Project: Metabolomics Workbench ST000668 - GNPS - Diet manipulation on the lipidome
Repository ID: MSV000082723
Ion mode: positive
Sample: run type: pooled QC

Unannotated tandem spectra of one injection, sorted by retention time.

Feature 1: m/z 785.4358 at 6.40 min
184.073 | 100 / 185.076 | 22 / 186.077 | 11

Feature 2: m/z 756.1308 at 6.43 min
184.073 | 71 / 576.504 | 12 / 717.586 | 100

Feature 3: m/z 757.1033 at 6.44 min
184.072 | 84 / 185.076 | 4 / 576.502 | 10 / 717.524 | 3 / 717.586 | 100 / 755.592 | 6

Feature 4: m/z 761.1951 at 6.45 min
184.073 | 100 / 185.076 | 32 / 186.077 | 19 / 717.586 | 5 / 756.550 | 8 / 757.553 | 4 / 758.564 | 6

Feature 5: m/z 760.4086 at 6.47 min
125.000 | 4 / 184.073 | 100 / 185.075 | 44 / 186.077 | 21 / 599.500 | 8 / 740.521 | 8 / 758.132 | 10

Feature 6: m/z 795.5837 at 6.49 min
184.073 | 51 / 579.531 | 53 / 778.554 | 7 / 782.565 | 100 / 795.574 | 18

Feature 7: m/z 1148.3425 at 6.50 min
184.073 | 8 / 579.531 | 100 / 758.564 | 24 / 759.568 | 6 / 778.555 | 11 / 780.547 | 31 / 781.548 | 8 / 782.566 | 55 / 795.576 | 36

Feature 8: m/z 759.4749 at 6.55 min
86.098 | 3 / 125.000 | 7 / 184.073 | 100 / 184.850 | 3 / 184.960 | 6 / 185.075 | 36 / 497.340 | 3 / 757.138 | 18

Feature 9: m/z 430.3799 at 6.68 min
121.066 | 3 / 136.088 | 8 / 137.096 | 3 / 149.092 | 2 / 164.082 | 14 / 165.090 | 39 / 166.092 | 2 / 177.087 | 1 / 205.122 | 5 / 430.377 | 100

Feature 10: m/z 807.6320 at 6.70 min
184.073 | 56 / 624.500 | 7 / 748.490 | 10 / 772.581 | 100

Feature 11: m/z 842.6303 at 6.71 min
184.072 | 21 / 784.580 | 100 / 807.564 | 19 / 807.628 | 4 / 822.594 | 53 / 842.629 | 24

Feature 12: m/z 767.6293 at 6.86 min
184.073 | 100 / 185.076 | 6 / 626.520 | 3 / 760.580 | 37

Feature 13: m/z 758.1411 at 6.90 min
184.074 | 100 / 744.587 | 46

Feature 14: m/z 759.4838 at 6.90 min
184.074 | 100 / 185.076 | 12 / 757.619 | 3

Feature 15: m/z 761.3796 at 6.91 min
125.000 | 6 / 184.073 | 100 / 184.961 | 5 / 185.076 | 30 / 759.148 | 15 / 759.571 | 5

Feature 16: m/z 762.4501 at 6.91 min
184.073 | 100 / 185.076 | 34 / 186.078 | 13 / 760.146 | 6

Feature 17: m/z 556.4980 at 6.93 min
57.041 | 4 / 183.177 | 9 / 257.212 | 45 / 283.226 | 19 / 285.244 | 25 / 311.260 | 11 / 313.263 | 10 / 339.286 | 30 / 521.451 | 100 / 556.496 | 39

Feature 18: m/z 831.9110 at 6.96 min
184.073 | 17 / 577.516 | 4 / 718.542 | 5 / 776.555 | 9 / 810.595 | 6 / 811.597 | 4 / 828.605 | 100

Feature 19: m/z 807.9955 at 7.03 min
184.074 | 100 / 524.369 | 3 / 749.508 | 3 / 786.597 | 72 / 787.600 | 26 / 788.604 | 6

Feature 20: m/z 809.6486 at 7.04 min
184.073 | 32 / 626.518 | 1 / 749.506 | 1 / 750.508 | 2 / 786.598 | 7 / 787.601 | 4 / 807.592 | 1 / 809.644 | 100

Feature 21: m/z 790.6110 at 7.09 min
184.073 | 11 / 185.076 | 4 / 186.077 | 4 / 187.080 | 1 / 341.306 | 2 / 627.533 | 15 / 768.570 | 15 / 788.078 | 1 / 790.610 | 100

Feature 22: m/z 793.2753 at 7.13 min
184.073 | 45 / 185.076 | 12 / 186.077 | 5 / 652.534 | 8 / 788.603 | 100

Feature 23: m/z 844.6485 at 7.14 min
184.073 | 16 / 652.534 | 4 / 786.597 | 100 / 788.600 | 14 / 793.589 | 17 / 844.643 | 24

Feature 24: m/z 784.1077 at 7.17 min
184.073 | 74 / 774.597 | 100

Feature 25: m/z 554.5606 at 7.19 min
264.268 | 20 / 265.271 | 35 / 266.275 | 17 / 283.281 | 5 / 518.518 | 8 / 536.529 | 100

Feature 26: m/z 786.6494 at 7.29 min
125.000 | 7 / 184.073 | 100 / 184.850 | 3 / 184.863 | 4 / 184.960 | 7 / 185.067 | 7 / 185.167 | 4 / 524.368 | 6 / 784.078 | 21

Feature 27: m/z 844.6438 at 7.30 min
184.073 | 35 / 786.598 | 100 / 844.640 | 21

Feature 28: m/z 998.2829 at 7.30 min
184.073 | 6 / 355.070 | 9 / 371.100 | 13 / 429.087 | 7 / 445.118 | 7 / 503.105 | 4 / 786.597 | 100 / 844.633 | 30 / 963.249 | 5 / 998.286 | 47

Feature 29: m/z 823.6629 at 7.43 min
184.073 | 100 / 185.076 | 10 / 764.604 | 5 / 765.605 | 4 / 812.611 | 4 / 821.000 | 3

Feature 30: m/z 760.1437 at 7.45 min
184.074 | 100 / 185.076 | 7 / 515.410 | 4

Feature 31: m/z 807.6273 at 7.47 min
184.073 | 14 / 624.565 | 9 / 748.557 | 16 / 800.614 | 100 / 807.629 | 81

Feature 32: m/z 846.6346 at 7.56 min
184.073 | 23 / 788.612 | 100 / 838.628 | 55 / 846.643 | 55

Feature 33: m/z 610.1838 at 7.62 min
311.257 | 8 / 313.273 | 43 / 337.273 | 34 / 339.288 | 9 / 355.069 | 9 / 575.502 | 100 / 593.511 | 4 / 610.181 | 21

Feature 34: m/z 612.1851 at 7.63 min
313.273 | 37 / 314.276 | 12 / 337.272 | 29 / 338.276 | 10 / 339.284 | 13 / 575.500 | 100 / 577.507 | 48 / 610.181 | 14 / 610.537 | 25 / 612.179 | 30

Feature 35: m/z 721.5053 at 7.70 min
59.063 | 7 / 439.203 | 7 / 495.265 | 29 / 551.327 | 32 / 601.519 | 8 / 607.389 | 38 / 636.552 | 5 / 663.452 | 100 / 680.481 | 7 / 721.505 | 72

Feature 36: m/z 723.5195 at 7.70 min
495.263 | 21 / 551.327 | 25 / 580.537 | 12 / 601.513 | 8 / 607.388 | 31 / 663.451 | 99 / 680.481 | 6 / 721.503 | 100 / 721.580 | 7 / 723.511 | 17

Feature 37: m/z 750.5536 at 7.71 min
88.113 | 8 / 495.263 | 20 / 551.327 | 26 / 580.533 | 8 / 601.521 | 6 / 607.388 | 31 / 663.449 | 100 / 721.504 | 81 / 723.508 | 22 / 750.554 | 79

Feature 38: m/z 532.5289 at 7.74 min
55.019 | 17 / 133.085 | 5 / 143.018 | 90 / 151.096 | 75 / 347.227 | 17 / 449.344 | 19 / 515.410 | 67 / 532.534 | 100

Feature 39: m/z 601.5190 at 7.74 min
135.114 | 6 / 143.016 | 22 / 151.096 | 21 / 329.208 | 6 / 449.308 | 9 / 515.414 | 20 / 532.412 | 7 / 532.520 | 12 / 532.550 | 6 / 601.515 | 100

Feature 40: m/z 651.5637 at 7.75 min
601.515 | 11 / 615.495 | 21 / 641.509 | 100

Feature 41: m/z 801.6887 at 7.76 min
184.073 | 60 / 185.076 | 4 / 788.612 | 100

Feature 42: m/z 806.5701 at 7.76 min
184.072 | 34 / 185.076 | 6 / 783.650 | 3 / 788.610 | 66 / 801.604 | 3 / 801.669 | 100 / 806.563 | 22

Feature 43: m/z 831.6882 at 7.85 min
184.073 | 39 / 385.273 | 11 / 420.322 | 7 / 746.601 | 6 / 759.570 | 62 / 759.630 | 30 / 773.647 | 27 / 804.581 | 100 / 804.639 | 38 / 831.690 | 74

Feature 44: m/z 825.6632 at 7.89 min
184.073 | 81 / 795.669 | 4 / 813.679 | 86 / 825.659 | 100

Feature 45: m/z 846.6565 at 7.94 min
184.074 | 9 / 626.580 | 17 / 750.572 | 31 / 787.663 | 4 / 788.666 | 32 / 802.637 | 4 / 809.578 | 4 / 809.646 | 100

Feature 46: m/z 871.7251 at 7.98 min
184.073 | 25 / 758.565 | 4 / 813.680 | 100 / 816.620 | 5 / 816.688 | 73 / 871.726 | 16

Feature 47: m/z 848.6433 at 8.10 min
184.073 | 39 / 769.654 | 3 / 787.664 | 100 / 790.627 | 4 / 819.685 | 19 / 848.649 | 76

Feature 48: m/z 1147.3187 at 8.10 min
184.073 | 7 / 355.069 | 9 / 371.101 | 10 / 429.086 | 7 / 445.118 | 6 / 787.666 | 34 / 819.687 | 7 / 848.649 | 48 / 1112.287 | 8 / 1147.323 | 100

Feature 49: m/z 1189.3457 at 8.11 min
355.069 | 7 / 371.099 | 8 / 372.100 | 4 / 429.085 | 7 / 445.118 | 5 / 787.664 | 9 / 848.648 | 14 / 1112.289 | 11 / 1147.321 | 100 / 1189.347 | 17

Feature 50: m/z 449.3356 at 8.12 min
59.063 | 10 / 149.023 | 100 / 167.033 | 13 / 191.069 | 3 / 209.080 | 3 / 279.160 | 6 / 391.280 | 12

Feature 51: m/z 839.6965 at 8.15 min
184.072 | 10 / 652.594 | 20 / 776.587 | 32 / 835.660 | 100 / 839.690 | 38

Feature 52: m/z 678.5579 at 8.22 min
365.303 | 23 / 367.317 | 22 / 419.348 | 60 / 475.412 | 63 / 548.496 | 40 / 628.595 | 50 / 629.545 | 100 / 646.610 | 34 / 647.552 | 21 / 664.579 | 66

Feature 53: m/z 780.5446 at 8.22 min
419.349 | 30 / 475.410 | 39 / 548.500 | 30 / 628.596 | 36 / 629.544 | 65 / 646.605 | 15 / 647.562 | 14 / 664.584 | 33 / 678.562 | 12 / 780.547 | 100

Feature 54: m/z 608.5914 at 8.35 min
224.236 | 6 / 236.237 | 52 / 250.252 | 17 / 254.247 | 8 / 264.267 | 9 / 449.340 | 44 / 560.572 | 5 / 572.574 | 7 / 590.584 | 100 / 608.591 | 27

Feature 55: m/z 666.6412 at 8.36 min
355.282 | 40 / 383.313 | 25 / 411.345 | 52 / 439.375 | 26 / 590.584 | 66 / 593.544 | 19 / 628.547 | 100 / 631.558 | 21 / 648.626 | 22 / 666.635 | 75

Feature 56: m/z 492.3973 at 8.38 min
102.129 | 5 / 149.023 | 100 / 167.033 | 11 / 191.071 | 4 / 209.080 | 4 / 279.157 | 8 / 391.282 | 17

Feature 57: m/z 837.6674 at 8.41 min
184.073 | 6 / 419.349 | 2 / 475.411 | 2 / 548.500 | 2 / 654.610 | 6 / 778.600 | 16 / 780.547 | 8 / 800.652 | 39 / 801.681 | 1 / 837.674 | 100

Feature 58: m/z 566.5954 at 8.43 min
147.044 | 19 / 165.054 | 32 / 221.115 | 37 / 259.169 | 41 / 277.175 | 12 / 391.282 | 13 / 473.395 | 19 / 478.388 | 18 / 515.411 | 16 / 529.458 | 100

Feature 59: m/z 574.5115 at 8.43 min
147.046 | 23 / 165.053 | 26 / 203.107 | 16 / 221.117 | 38 / 259.167 | 57 / 436.339 | 27 / 473.394 | 16 / 515.407 | 22 / 529.459 | 100 / 574.516 | 14

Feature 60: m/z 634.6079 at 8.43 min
165.053 | 17 / 221.115 | 26 / 259.167 | 31 / 262.252 | 49 / 436.338 | 25 / 515.410 | 34 / 529.455 | 85 / 574.508 | 17 / 616.601 | 100 / 634.615 | 24
